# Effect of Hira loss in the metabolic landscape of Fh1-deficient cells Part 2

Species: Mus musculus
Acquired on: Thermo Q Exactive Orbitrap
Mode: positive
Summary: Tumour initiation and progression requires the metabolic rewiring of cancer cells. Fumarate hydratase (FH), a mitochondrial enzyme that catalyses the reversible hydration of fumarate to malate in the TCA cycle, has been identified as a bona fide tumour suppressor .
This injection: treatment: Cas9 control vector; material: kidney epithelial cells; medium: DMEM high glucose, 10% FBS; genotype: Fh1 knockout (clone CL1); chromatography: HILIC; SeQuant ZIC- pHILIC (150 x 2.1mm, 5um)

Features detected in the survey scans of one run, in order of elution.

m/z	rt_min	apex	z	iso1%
146.980	10.64	4.4e5	-	-
142.086	10.64	2.1e5	-	-
822.434	10.64	2.0e5	2	91
122.096	10.64	1.3e5	-	-
401.247	10.64	1.3e5	-	-
329.174	10.66	5.3e5	-	-
101.060	10.66	5.2e5	-	-
710.095	10.66	1.5e5	-	-
73.065	10.66	1.5e5	-	-
325.056	10.66	1.2e5	-	-
688.113	10.68	8.2e5	1	33
350.121	10.68	5.3e5	-	-
877.218	10.68	1.9e5	-	-
377.552	10.68	1.9e5	-	-
721.468	10.68	1.9e5	-	-
148.082	10.68	1.7e5	-	-
116.107	10.68	1.3e5	-	-
370.052	10.68	1.2e5	-	-
333.569	10.70	7.1e5	2	32
74.014	10.70	1.8e5	-	-
402.040	10.70	1.7e5	-	-
405.172	10.70	1.6e5	-	-
297.119	10.70	1.5e5	-	-
186.124	10.70	1.4e5	-	-
74.013	10.70	1.2e5	-	-
329.091	10.72	2.9e5	-	-
88.112	10.72	2.7e5	-	-
205.143	10.72	2.7e5	-	-
212.057	10.72	2.4e5	-	-
158.081	10.72	2.2e5	-	-
235.634	10.72	2.2e5	-	-
323.144	10.72	2.1e5	-	-
147.168	10.72	1.8e5	-	-
245.149	10.72	1.7e5	-	-
177.054	10.72	1.5e5	-	-
270.148	10.74	7.6e5	-	-
382.200	10.74	4.6e5	-	-
389.177	10.74	3.1e5	-	-
117.066	10.74	3.0e5	-	-
686.097	10.74	2.9e5	-	-
